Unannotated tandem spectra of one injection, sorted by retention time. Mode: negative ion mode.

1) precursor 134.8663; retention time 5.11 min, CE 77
52.0404 2
134.8657 100

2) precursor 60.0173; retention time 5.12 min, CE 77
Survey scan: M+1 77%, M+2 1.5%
60.0173 100

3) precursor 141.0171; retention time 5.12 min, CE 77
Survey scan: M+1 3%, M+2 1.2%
59.0139 100

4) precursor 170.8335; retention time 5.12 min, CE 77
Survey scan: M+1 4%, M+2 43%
73.0126 9
154.0691 48
170.8338 100

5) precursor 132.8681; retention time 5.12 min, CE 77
41.0472 2
41.9848 2
43.2206 2
51.1911 2
76.7927 2
95.6099 2
132.8681 100

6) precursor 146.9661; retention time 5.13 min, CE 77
45.9935 3
61.9885 100

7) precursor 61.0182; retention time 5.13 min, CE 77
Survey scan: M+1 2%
61.0182 100

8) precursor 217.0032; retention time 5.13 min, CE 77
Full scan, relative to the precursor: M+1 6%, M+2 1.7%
59.0140 100
67.9043 3
155.1366 4
174.9927 31
217.0037 8

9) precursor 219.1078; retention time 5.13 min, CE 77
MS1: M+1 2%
53.9950 3
59.0141 7
63.9816 3
137.1048 100
145.1131 3
209.8155 3

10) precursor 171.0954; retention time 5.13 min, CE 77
73.0128 43
101.9838 25
104.9618 27
117.9234 23
153.0658 26
154.0694 100
157.9656 24
171.0964 75

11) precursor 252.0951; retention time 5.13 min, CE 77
50.5370 13
52.2317 15
64.5692 16
76.4540 17
84.5553 15
138.4409 15
153.0658 44
170.0924 100
188.7518 14
195.1713 15
200.4153 14
250.3233 13

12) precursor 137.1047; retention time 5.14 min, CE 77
46.0016 1
90.0958 1
137.1048 100

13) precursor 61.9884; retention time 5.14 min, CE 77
45.9935 8
61.9885 100

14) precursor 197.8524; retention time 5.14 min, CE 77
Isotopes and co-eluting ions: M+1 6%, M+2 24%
61.9885 100
82.1176 5
87.1511 5
97.7609 4
99.7430 4
120.1043 5
152.3831 5

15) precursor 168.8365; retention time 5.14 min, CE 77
53.8997 19
54.0857 16
72.0096 20
152.0624 49
168.8363 100

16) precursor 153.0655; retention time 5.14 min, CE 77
46.5229 50
51.4668 52
78.5333 55
90.5929 55
109.0756 90
121.5452 66
124.4738 54
153.0665 100

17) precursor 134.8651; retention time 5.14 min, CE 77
44.0025 2
112.8574 2
134.8657 100

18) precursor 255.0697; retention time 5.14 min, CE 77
61.9885 100
66.0110 8
92.0017 8
128.1508 8
250.2863 10

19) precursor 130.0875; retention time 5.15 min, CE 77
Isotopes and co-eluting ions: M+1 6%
84.0818 1
130.0876 100

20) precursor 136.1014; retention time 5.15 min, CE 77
41.6391 3
43.7996 3
55.2171 3
68.8697 3
76.6610 3
117.2515 3
136.1012 100

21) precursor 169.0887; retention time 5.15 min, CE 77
129.0766 28
152.0627 100
169.0889 63

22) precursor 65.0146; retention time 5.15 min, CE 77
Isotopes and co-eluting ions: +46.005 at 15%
65.0146 100

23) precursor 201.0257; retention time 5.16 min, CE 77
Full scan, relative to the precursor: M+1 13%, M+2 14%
59.0140 100
61.9884 3
157.0365 7
184.8711 3
201.0265 9

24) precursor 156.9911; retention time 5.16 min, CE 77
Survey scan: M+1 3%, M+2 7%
59.0140 100
93.8745 9
131.8261 9

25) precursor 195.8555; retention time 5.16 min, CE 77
59.7454 6
60.6553 6
61.9884 100
64.2858 6
68.1912 5
71.3674 6
79.8203 5
81.5742 5
124.1480 5
134.6927 5
152.2772 6
169.5569 6

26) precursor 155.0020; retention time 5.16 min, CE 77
44.3588 94
55.4168 84
56.4561 82
59.9963 93
131.9778 100
133.2128 97

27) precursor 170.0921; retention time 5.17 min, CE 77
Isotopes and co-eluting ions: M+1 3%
72.0092 41
97.0756 6
109.0758 4
153.0656 100
170.0921 72

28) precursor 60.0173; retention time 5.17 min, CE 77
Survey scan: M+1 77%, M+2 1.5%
60.0173 100

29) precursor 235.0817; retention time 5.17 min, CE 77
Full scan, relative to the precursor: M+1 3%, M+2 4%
59.0139 67
129.0032 9
137.1049 100
177.0935 16

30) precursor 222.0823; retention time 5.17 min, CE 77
61.9884 100
123.9024 37

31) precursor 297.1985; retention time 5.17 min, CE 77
63.3999 5
76.1382 4
96.3165 4
137.1047 100
158.4792 5
161.3316 4
186.5456 4

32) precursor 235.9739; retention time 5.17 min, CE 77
59.0139 100
74.0305 12
94.0255 13
137.1039 11
173.9752 13

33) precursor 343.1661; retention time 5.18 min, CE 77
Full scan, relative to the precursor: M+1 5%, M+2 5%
55.5885 74
64.8354 66
94.7444 71
98.2015 86
112.0467 76
121.4149 73
137.1053 100
225.9257 73

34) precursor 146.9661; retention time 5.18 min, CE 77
45.9935 4
61.9885 100

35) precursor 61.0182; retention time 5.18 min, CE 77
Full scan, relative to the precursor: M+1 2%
61.0182 100

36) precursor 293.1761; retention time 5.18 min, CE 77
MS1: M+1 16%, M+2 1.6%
71.0142 6
192.1164 7
193.1613 4
220.1471 54
221.1548 100
236.1056 53

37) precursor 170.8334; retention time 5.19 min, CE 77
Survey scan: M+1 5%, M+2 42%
154.0688 10
163.9770 8
170.8336 100

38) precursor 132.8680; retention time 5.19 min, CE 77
40.2386 2
132.8681 100

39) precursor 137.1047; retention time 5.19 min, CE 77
46.0015 1
90.0958 1
137.1048 100

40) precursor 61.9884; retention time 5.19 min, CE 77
45.9935 8
61.9885 100

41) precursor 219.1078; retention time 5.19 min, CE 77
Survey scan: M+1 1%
59.0139 5
117.0621 2
137.1047 100
199.1584 2

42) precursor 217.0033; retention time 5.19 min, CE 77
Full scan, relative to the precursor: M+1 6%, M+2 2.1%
59.0139 100
81.2217 3
106.3979 3
120.7061 4
168.6545 4
174.9926 27
198.6868 4
217.0033 10

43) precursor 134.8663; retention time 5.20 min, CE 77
41.7277 2
47.3945 2
60.8270 2
134.8656 100

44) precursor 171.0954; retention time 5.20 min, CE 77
54.9106 37
154.0696 100
171.0955 44

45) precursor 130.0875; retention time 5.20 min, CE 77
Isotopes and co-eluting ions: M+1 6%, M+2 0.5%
84.0821 1
130.0876 100

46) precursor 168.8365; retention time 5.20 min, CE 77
56.0353 7
72.0095 9
152.0621 24
168.8367 100

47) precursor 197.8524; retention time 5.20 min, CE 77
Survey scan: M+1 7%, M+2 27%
61.2810 4
61.9885 100
100.7207 5
117.8852 4
118.6236 4
164.9662 4

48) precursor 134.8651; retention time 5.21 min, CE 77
49.9086 2
76.0200 2
134.8656 100

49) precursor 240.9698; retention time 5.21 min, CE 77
59.0139 100
77.9189 13
94.2537 13
172.2513 12

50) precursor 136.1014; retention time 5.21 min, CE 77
46.9492 1
51.3758 1
74.2495 1
89.0926 1
136.1012 100

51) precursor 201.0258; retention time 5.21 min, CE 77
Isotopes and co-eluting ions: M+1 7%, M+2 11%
59.0139 100
61.9884 4
124.8298 3
157.0357 3
201.0271 3

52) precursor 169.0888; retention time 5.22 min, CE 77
72.0093 79
152.0620 100
169.0876 41

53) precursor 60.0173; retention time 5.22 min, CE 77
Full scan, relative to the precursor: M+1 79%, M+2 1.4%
60.0173 100

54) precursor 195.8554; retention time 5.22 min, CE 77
44.5673 4
45.9935 6
49.6884 4
61.9885 100
79.1609 4
153.1800 4

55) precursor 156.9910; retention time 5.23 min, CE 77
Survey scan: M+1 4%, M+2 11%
48.3385 8
59.0139 100
82.8569 10
105.4065 10
112.9229 9
145.7428 8

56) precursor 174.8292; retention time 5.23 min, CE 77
40.7997 26
54.0236 34
69.2587 39
174.8289 100

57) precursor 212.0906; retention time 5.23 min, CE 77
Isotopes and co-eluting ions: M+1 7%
61.9885 13
77.8320 9
86.2249 9
130.0875 100
147.4715 9
152.2641 8
167.8424 8
198.4340 8
205.4500 9

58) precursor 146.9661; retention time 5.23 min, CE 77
45.9935 4
61.9885 100

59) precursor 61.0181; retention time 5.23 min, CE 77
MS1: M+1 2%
61.0182 100

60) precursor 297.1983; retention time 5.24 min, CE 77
62.9545 4
137.1047 100
170.0401 3
297.1998 4

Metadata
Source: Escherichia coli
Mass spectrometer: Thermo Orbitrap Exploris 240
Time: 4 h
Strain: clinical isolate
Material: bacterial cell pellet
Treatment: untreated growth control
Title: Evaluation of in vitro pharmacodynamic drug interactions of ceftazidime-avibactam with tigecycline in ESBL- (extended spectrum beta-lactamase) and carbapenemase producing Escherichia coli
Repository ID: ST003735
